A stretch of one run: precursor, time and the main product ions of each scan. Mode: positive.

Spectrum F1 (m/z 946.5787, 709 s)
Large (10-100%): m/z 591.385,944.573,592.396,593.400,594.415,886.570,885.572,943.730,944.736,943.581

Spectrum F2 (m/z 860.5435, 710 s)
Large (10-100%): m/z 860.545,858.533,378.189,321.133,800.524,360.182,418.179,801.532,798.517,332.182

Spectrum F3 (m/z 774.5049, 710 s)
Large (10-100%): m/z 774.510,772.496,334.166,295.118,277.112,714.490,231.101,288.162,715.499,366.231

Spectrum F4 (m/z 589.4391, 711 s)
Large (10-100%): m/z 589.443,213.075
Small (0-10%): m/z 177.088,195.064,587.416,167.069,481.278,367.132,503.241,287.144

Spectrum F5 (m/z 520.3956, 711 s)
Large (10-100%): m/z 520.399,250.144,191.108,278.136
Small (0-10%): m/z 149.095,251.148,190.121,296.149,209.119,297.149

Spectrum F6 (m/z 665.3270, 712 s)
Large (10-100%): m/z 390.246,665.331,559.267,372.236,560.267,358.220,662.476,368.198,531.260,620.288

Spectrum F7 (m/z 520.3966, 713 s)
Large (10-100%): m/z 520.399,250.144,191.106,278.136,149.097
Small (0-10%): m/z 251.149,232.135,296.149,190.124,208.134

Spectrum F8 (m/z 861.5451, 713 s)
Large (10-100%): m/z 527.297,471.236,415.174,749.425,861.551,693.362,528.305,472.236,637.300,163.110

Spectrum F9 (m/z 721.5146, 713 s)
Large (10-100%): m/z 721.522,719.468,390.245,663.500
Small (0-10%): m/z 718.576,203.105,551.368,719.618,718.472,608.353

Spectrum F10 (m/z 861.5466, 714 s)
Large (10-100%): m/z 415.175,527.300,471.238,693.362,749.428,694.366,637.300,528.303,750.425,861.549

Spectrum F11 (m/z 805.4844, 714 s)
Large (10-100%): m/z 527.302,415.178,471.237,637.296,693.371,638.306,163.111,149.058,267.125,563.228

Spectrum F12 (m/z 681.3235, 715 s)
Large (10-100%): m/z 681.325,593.274,678.499,677.498,251.091,679.508,504.255,594.281,549.282,679.427

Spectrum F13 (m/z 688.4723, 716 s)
Large (10-100%): m/z 251.092,688.476,205.085,631.416,269.101,233.081,519.294,223.096,686.464,325.165

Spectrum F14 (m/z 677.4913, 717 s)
Large (10-100%): m/z 677.494,674.457,675.459,593.274,594.276,293.172,294.135,465.228,256.136,549.286

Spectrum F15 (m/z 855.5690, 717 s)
Large (10-100%): m/z 855.568,527.303,471.236,749.432,693.362,800.519,360.180,387.236,421.257,853.549

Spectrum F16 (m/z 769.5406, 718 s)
Large (10-100%): m/z 714.484,334.167,769.536,332.152,316.157,712.472,352.176,288.155,242.155,713.479

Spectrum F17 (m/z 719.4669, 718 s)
Large (10-100%): m/z 719.470,589.332,608.334
Small (0-10%): m/z 607.344,533.265,477.209,716.573,391.245,372.240,716.529

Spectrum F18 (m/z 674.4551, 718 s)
Large (10-100%): m/z 674.458,293.173,421.260,391.249,672.533,392.243,294.130,372.232,671.505,208.126

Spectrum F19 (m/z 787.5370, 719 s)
Large (10-100%): m/z 787.545,785.496,727.509,122.099,323.154,333.098,675.413,418.237,123.094
Small (0-10%): m/z 118.119

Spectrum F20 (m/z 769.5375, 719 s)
Large (10-100%): m/z 714.490,769.529,288.160,334.165,712.476,602.374,242.154,430.287,713.483,767.511

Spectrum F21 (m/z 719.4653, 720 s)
Large (10-100%): m/z 719.470,607.342,390.248
Small (0-10%): m/z 549.331,716.557,550.344,372.240,437.211,435.204,133.100

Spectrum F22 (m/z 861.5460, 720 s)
Large (10-100%): m/z 861.554,527.301,693.364,314.179,859.561,360.180,332.184,528.305,800.532,378.195

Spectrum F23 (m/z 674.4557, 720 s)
Large (10-100%): m/z 674.461,294.138,391.247,390.247,237.109,421.255,671.512,671.423,312.144,493.424

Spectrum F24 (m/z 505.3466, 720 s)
Large (10-100%): m/z 505.349,503.394,502.393,393.221,395.237,97.054,211.055,458.427,502.843,294.188

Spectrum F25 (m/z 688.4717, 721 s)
Large (10-100%): m/z 688.475,251.092,269.103,233.081,205.086,628.454,631.418,686.462,516.330,187.076

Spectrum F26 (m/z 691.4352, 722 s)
Large (10-100%): m/z 691.440,688.477,689.481,251.091,269.103,205.086,516.328,233.080,628.449
Small (0-10%): m/z 252.095

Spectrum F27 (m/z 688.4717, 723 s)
Large (10-100%): m/z 688.476,251.092,686.460,516.327,205.085,308.149,628.450,269.101,233.080,576.342

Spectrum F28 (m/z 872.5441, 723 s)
Large (10-100%): m/z 872.553,813.550,814.542,344.186,391.189
Small (0-10%): m/z 372.181,390.193,812.528,752.493,392.189

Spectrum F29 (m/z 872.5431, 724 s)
Large (10-100%): m/z 872.548,372.184,390.191,700.403,812.533,813.532,326.176
Small (0-10%): m/z 344.183,354.160,280.167

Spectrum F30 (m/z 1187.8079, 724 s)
Large (10-100%): m/z 605.402,606.403,607.405
Small (0-10%): m/z 225.076,608.407,603.438,602.436

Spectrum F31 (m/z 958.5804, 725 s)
Large (10-100%): m/z 958.579,898.550,899.593,416.206,370.193
Small (0-10%): m/z 605.393,352.197,659.377,434.213,955.637

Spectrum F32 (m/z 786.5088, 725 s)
Large (10-100%): m/z 786.513,318.167,727.509,364.175,726.495,784.511,346.165,593.403,300.160
Small (0-10%): m/z 554.341

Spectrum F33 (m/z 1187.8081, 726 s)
Large (10-100%): m/z 605.403,606.404,607.410
Small (0-10%): m/z 602.443,225.079,545.374,603.444,608.411

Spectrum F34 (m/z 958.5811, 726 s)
Large (10-100%): m/z 958.583,899.588,417.212,955.617,900.595,398.200,895.590,416.211,706.440,956.612

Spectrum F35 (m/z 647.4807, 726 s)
Large (10-100%): m/z 647.484,390.245,645.462,644.473,358.222,391.247,140.052,97.010
Small (0-10%): m/z 311.219,172.107

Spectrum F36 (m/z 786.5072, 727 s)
Large (10-100%): m/z 786.513,346.164,726.490,318.168,300.159,727.511
Small (0-10%): m/z 328.155,614.362,282.146,666.465

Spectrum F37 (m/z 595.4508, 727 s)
Large (10-100%): m/z 595.454,593.539,593.305,264.127,225.076,394.259,338.195,263.118,311.305,282.135

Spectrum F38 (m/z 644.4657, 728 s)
Large (10-100%): m/z 390.247,391.247,372.235
Small (0-10%): m/z 358.219,359.222,392.246,105.068,140.050,311.226,644.474

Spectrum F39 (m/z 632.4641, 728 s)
Large (10-100%): m/z 632.469,523.318,630.583,521.309,630.459,376.231,524.316,409.190,377.230,557.540

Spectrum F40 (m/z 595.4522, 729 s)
Large (10-100%): m/z 595.453,593.313,564.269,264.123,236.129,338.193,593.539,282.132,280.111,313.195

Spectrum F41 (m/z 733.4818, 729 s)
Large (10-100%): m/z 733.485,561.341,731.523,730.513,449.209,562.346,604.443,673.464
Small (0-10%): m/z 279.090,731.459

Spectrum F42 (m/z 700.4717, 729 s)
Large (10-100%): m/z 700.474,320.149,640.452,274.144,588.349,641.453
Small (0-10%): m/z 416.203,122.094,528.330,529.327

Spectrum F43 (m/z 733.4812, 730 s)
Large (10-100%): m/z 733.484,561.340,730.513,731.523
Small (0-10%): m/z 449.211,621.357,297.093,622.358,673.462,562.339

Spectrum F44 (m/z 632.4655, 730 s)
Large (10-100%): m/z 632.469,376.229,521.311,522.313,409.186,390.244,377.232,630.417,358.220,523.319

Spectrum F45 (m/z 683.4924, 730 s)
Large (10-100%): m/z 683.495,519.363,335.220,520.368,514.313,288.125,571.387,225.074,626.444,574.333

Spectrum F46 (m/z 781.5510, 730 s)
Large (10-100%): m/z 346.165,318.170,726.490,300.158,328.153,282.148,614.361,420.234,554.344,781.556

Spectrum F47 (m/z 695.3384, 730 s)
Large (10-100%): m/z 320.150,390.248,695.345,256.131,302.135,640.453,692.446,691.441,274.141,528.331

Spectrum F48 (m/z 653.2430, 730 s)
Large (10-100%): m/z 188.053,653.247,190.046,650.457,651.593,189.058,297.095,145.102
Small (0-10%): m/z 376.219,649.467

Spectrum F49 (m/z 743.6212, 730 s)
Large (10-100%): m/z 743.625,380.316,741.617,439.388,741.499,741.549,117.072,116.072,135.109,182.054

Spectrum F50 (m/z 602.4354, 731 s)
Large (10-100%): m/z 602.438,490.315,225.076,207.065,600.422,493.279,545.381,179.069
Small (0-10%): m/z 491.315,378.185

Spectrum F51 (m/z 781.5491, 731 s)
Large (10-100%): m/z 346.166,726.492,300.159,318.170,328.153,614.363,282.150,347.163,364.174,420.235

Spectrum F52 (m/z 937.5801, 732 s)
Large (10-100%): m/z 937.585,934.636,933.653,933.602,659.361,920.686,660.359
Small (0-10%): m/z 935.591,592.508,429.304

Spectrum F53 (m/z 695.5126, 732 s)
Large (10-100%): m/z 320.149,640.447,302.137,256.131,274.145,528.329,588.350,506.345,246.147,228.137

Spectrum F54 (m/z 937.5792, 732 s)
Large (10-100%): m/z 937.586
Small (0-10%): m/z 935.570,933.615,934.604,934.651,681.334,520.373,286.169,313.275,552.506

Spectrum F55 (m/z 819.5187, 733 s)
Large (10-100%): m/z 819.520,146.117,816.557,817.567,759.499,647.372,760.496,346.167,587.351,815.586

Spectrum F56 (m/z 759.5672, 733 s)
Large (10-100%): m/z 759.569,320.153,300.159,535.313,647.444,146.117,756.687,604.455,364.180,394.227

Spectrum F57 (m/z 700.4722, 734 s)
Large (10-100%): m/z 700.476,320.149,640.455,528.331,588.352,274.144
Small (0-10%): m/z 641.459,302.139,256.134,529.333

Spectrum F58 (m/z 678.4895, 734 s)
Large (10-100%): m/z 320.148,506.348,394.222,376.213,246.149,274.144,228.139,321.153,257.137,519.363

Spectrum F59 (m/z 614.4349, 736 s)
Large (10-100%): m/z 614.439,502.313,390.245,390.188,503.317
Small (0-10%): m/z 371.210,119.088,239.087,238.073,320.148

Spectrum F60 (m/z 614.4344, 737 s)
Large (10-100%): m/z 614.439,502.313,390.191
Small (0-10%): m/z 503.319,390.243,446.256,504.323,360.234,361.235,612.464

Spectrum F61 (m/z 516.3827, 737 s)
Large (10-100%): m/z 516.388,407.242,109.063,181.050,514.405,199.058,255.124,105.070
Small (0-10%): m/z 408.238,166.067

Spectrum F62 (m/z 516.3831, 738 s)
Large (10-100%): m/z 516.387,106.072,181.051
Small (0-10%): m/z 255.123,140.052,514.402,514.362,295.117,216.084,311.181

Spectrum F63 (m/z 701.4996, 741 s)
Large (10-100%): m/z 701.506,188.053,589.382,320.145,459.323,256.132,432.235,431.245,528.327
Small (0-10%): m/z 460.317

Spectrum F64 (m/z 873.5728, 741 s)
Large (10-100%): m/z 873.580,813.555,814.548,593.272,326.171,349.173
Small (0-10%): m/z 871.573,354.166,314.161,304.149

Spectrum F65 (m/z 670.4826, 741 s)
Large (10-100%): m/z 390.245,391.247,372.231,145.100,668.599
Small (0-10%): m/z 420.226,222.094,358.218,135.112,668.479

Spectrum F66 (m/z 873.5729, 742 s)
Large (10-100%): m/z 873.584,813.560,871.563,349.179,372.183,679.453,753.550,792.583,507.313,812.499

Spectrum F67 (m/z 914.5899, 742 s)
Large (10-100%): m/z 914.596,351.104,333.095,639.272,607.262,565.252,745.491,438.475,858.627,857.617

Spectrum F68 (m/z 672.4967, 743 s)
Large (10-100%): m/z 390.246,391.251,372.235,672.496,373.232,669.453,420.217,140.049
Small (0-10%): m/z 191.085,168.048

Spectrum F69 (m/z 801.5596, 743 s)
Large (10-100%): m/z 801.566,745.491,799.535,799.621,389.254,746.473,311.113
Small (0-10%): m/z 219.104,688.422,271.096

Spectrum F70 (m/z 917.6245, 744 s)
Large (10-100%): m/z 917.630,914.598,915.599,914.652,351.111,333.096,857.606
Small (0-10%): m/z 503.249,579.259,552.260

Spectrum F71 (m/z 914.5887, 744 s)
Large (10-100%): m/z 914.596,351.106,857.618,745.481,912.651,858.604,305.107,855.579,438.466,333.099

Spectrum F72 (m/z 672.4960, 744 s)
Large (10-100%): m/z 390.248,672.499,372.234,391.247,358.223,420.219,670.553,146.116,670.624,670.475

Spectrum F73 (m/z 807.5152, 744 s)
Large (10-100%): m/z 807.519,805.506,311.117,745.475,747.505,242.081,201.098
Small (0-10%): m/z 237.108,392.175,374.166

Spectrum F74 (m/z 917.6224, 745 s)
Large (10-100%): m/z 917.630,914.590,915.607,914.669,351.108,857.608
Small (0-10%): m/z 305.100,805.505,580.261,858.611

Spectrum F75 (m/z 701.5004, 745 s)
Large (10-100%): m/z 701.507,188.051,699.253,589.382,699.597
Small (0-10%): m/z 431.255,420.237,515.385,698.485,420.211

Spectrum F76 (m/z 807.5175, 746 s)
Large (10-100%): m/z 807.522,805.507,311.109,748.501,747.507,247.097,293.102,804.608,804.528
Small (0-10%): m/z 634.413

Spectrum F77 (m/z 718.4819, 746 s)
Large (10-100%): m/z 718.487,390.250,716.503,265.072,659.456,366.152,372.232,283.253,715.530,506.359

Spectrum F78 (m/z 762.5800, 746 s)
Large (10-100%): m/z 762.586,759.576,760.573,650.461,705.542,392.281,494.343
Small (0-10%): m/z 606.464,500.392,492.331

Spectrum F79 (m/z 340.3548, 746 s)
Large (10-100%): m/z 340.359,338.337
Small (0-10%): m/z 102.089,116.105,186.184,321.312,256.264,140.050,237.232,109.102

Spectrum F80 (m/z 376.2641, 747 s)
Large (10-100%): m/z 376.267,374.251
Small (0-10%): m/z 152.053,207.078,180.079,253.196,178.033,129.071,374.340,158.094

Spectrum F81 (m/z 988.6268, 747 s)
Large (10-100%): m/z 988.632,986.613,985.635,928.617
Small (0-10%): m/z 375.138,393.152,929.608,926.607,432.198,877.518

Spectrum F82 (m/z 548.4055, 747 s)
Large (10-100%): m/z 548.410,105.069,530.404,409.305,199.080,383.336,546.507,187.078,209.091,487.414

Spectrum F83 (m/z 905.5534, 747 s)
Large (10-100%): m/z 905.559,903.585,902.597,903.595,625.267,349.129,437.475,607.249,608.250,303.122

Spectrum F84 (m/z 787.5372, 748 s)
Large (10-100%): m/z 787.546,727.523,728.527,705.541,323.169,351.226,615.395
Small (0-10%): m/z 277.152,306.133,481.296

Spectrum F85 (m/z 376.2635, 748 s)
Large (10-100%): m/z 376.267,374.247
Small (0-10%): m/z 152.052,140.051,207.071,162.128,138.041,208.080,99.030,248.116

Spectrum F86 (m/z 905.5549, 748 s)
Large (10-100%): m/z 905.562,902.598,903.594,349.128,607.255,846.557,901.611,331.116,842.573,321.133

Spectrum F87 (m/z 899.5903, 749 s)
Large (10-100%): m/z 899.602,840.582,842.573,839.573,406.186,625.262,360.186,349.131,730.454,897.620

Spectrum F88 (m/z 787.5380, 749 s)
Large (10-100%): m/z 787.545,727.526,728.526,705.540,593.415,323.159,615.402,193.134,705.611,277.157

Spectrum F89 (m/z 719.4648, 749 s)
Large (10-100%): m/z 719.473,372.236,607.346,390.244,608.349,348.151,716.525
Small (0-10%): m/z 258.147,717.603,391.247

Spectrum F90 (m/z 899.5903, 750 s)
Large (10-100%): m/z 899.596,842.573,406.183,896.596,591.258,839.576,349.127,845.540,367.132,843.579

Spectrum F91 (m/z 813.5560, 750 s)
Large (10-100%): m/z 813.560,703.428,811.556,319.126,277.148,701.435,753.531,756.531,754.515,641.405

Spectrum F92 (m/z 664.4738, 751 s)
Large (10-100%): m/z 664.478,552.353,662.487,278.136,440.225,324.143,234.149,260.128,553.353,380.207

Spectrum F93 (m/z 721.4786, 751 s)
Large (10-100%): m/z 721.482,719.469,267.087,249.073,719.629,193.084,285.098,661.472,258.146,549.339

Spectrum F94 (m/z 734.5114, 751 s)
Large (10-100%): m/z 734.514,622.388,348.175,732.624,732.495,623.397,492.327
Small (0-10%): m/z 207.144,519.330,372.259

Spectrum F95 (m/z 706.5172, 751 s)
Large (10-100%): m/z 706.525,439.287,438.284,704.609,280.157,704.498,594.383,236.148,390.245,326.161

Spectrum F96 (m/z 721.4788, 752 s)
Large (10-100%): m/z 721.484,719.469,267.086,221.083,285.101,193.090,203.073,607.344,661.476,249.071

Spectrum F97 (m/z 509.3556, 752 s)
Large (10-100%): m/z 509.361,397.234,469.329
Small (0-10%): m/z 398.238,470.331,507.521,263.254,490.458,135.121,507.403

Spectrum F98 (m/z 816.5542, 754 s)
Large (10-100%): m/z 816.559,323.112,814.551,813.561,305.101,759.502,259.095,362.162,287.096,647.374

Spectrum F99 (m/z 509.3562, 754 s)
Large (10-100%): m/z 509.360,469.328,397.232,470.337
Small (0-10%): m/z 105.066,471.794,280.264,492.446,324.199,490.468

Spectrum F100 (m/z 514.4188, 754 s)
Large (10-100%): m/z 514.421,511.359
Small (0-10%): m/z 283.125,217.158,512.354,137.138,193.119,511.825,122.106,474.385

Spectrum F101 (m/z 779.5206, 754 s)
Large (10-100%): m/z 779.527,495.293,496.293,777.588
Small (0-10%): m/z 776.541,776.597,237.223,514.381,775.549,400.242

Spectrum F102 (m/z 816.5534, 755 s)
Large (10-100%): m/z 816.559,323.113,759.501,813.560,814.556,305.104,277.108,259.093,287.094,647.380

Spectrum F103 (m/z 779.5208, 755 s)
Large (10-100%): m/z 779.525,495.290,777.577,496.304
Small (0-10%): m/z 776.591,312.261,295.134,237.218,500.387,698.996

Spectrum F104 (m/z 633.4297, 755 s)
Large (10-100%): m/z 633.433,631.446,521.307,409.187,522.309,631.518,378.229,390.250,207.106
Small (0-10%): m/z 391.244

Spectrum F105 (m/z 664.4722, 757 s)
Large (10-100%): m/z 664.480,662.497,278.142,388.227,661.477,370.222,440.226,553.350,334.201,380.203

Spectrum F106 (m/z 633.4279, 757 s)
Large (10-100%): m/z 633.436,522.316,521.306,146.121
Small (0-10%): m/z 523.325,376.228,105.067,630.510,377.228,409.182

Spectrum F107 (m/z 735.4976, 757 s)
Large (10-100%): m/z 735.503,733.487,188.054,509.307,467.261,277.112,500.401
Small (0-10%): m/z 563.352,436.244,622.373

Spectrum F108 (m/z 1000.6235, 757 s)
Large (10-100%): m/z 1000.633,444.204,416.200,940.607,398.197
Small (0-10%): m/z 998.675,942.641,941.627,998.730,355.072

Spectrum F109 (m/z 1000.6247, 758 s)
Large (10-100%): m/z 1000.633,444.200,940.618,398.195,998.676,942.623,997.700
Small (0-10%): m/z 941.631,416.202,477.335

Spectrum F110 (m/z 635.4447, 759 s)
Large (10-100%): m/z 635.451,633.434,523.323
Small (0-10%): m/z 521.304,524.323,411.195,525.325,632.468,522.311,633.573

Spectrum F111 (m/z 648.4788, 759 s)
Large (10-100%): m/z 390.247,648.483,372.234,391.250,190.122,286.144,646.482,378.226
Small (0-10%): m/z 245.118,358.216

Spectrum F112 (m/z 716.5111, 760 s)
Large (10-100%): m/z 716.509,335.220,390.245,713.617,188.049,713.538,712.554,372.235,391.275,714.634

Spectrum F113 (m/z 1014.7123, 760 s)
Large (10-100%): m/z 1014.724,1012.706,349.128,952.671,1011.694,367.138,1010.603,958.662,1010.683
Small (0-10%): m/z 303.119

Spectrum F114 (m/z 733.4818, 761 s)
Large (10-100%): m/z 733.485,279.086,673.463,621.359,561.338
Small (0-10%): m/z 297.096,235.096,207.101,730.526,674.469

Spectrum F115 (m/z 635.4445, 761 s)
Large (10-100%): m/z 635.448,633.435,521.309
Small (0-10%): m/z 523.323,522.311,633.564,579.380,376.231,632.468,633.365

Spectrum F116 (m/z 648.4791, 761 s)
Large (10-100%): m/z 390.246,648.482,391.249,286.144,372.233,378.226,190.122,406.215,245.117
Small (0-10%): m/z 304.156

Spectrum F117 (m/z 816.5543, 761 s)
Large (10-100%): m/z 816.561,323.114,814.546,305.102,759.502,277.106,756.536,324.112
Small (0-10%): m/z 259.094,760.483

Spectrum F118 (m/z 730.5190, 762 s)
Large (10-100%): m/z 279.085,673.463,730.520,561.339,207.102,621.360,297.095,235.095,674.465,261.076

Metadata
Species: Cyanobacteria
MS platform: maXis
Preparation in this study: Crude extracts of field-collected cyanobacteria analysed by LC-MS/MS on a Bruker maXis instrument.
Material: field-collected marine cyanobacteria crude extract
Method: maXis LC-MS/MS
Dataset: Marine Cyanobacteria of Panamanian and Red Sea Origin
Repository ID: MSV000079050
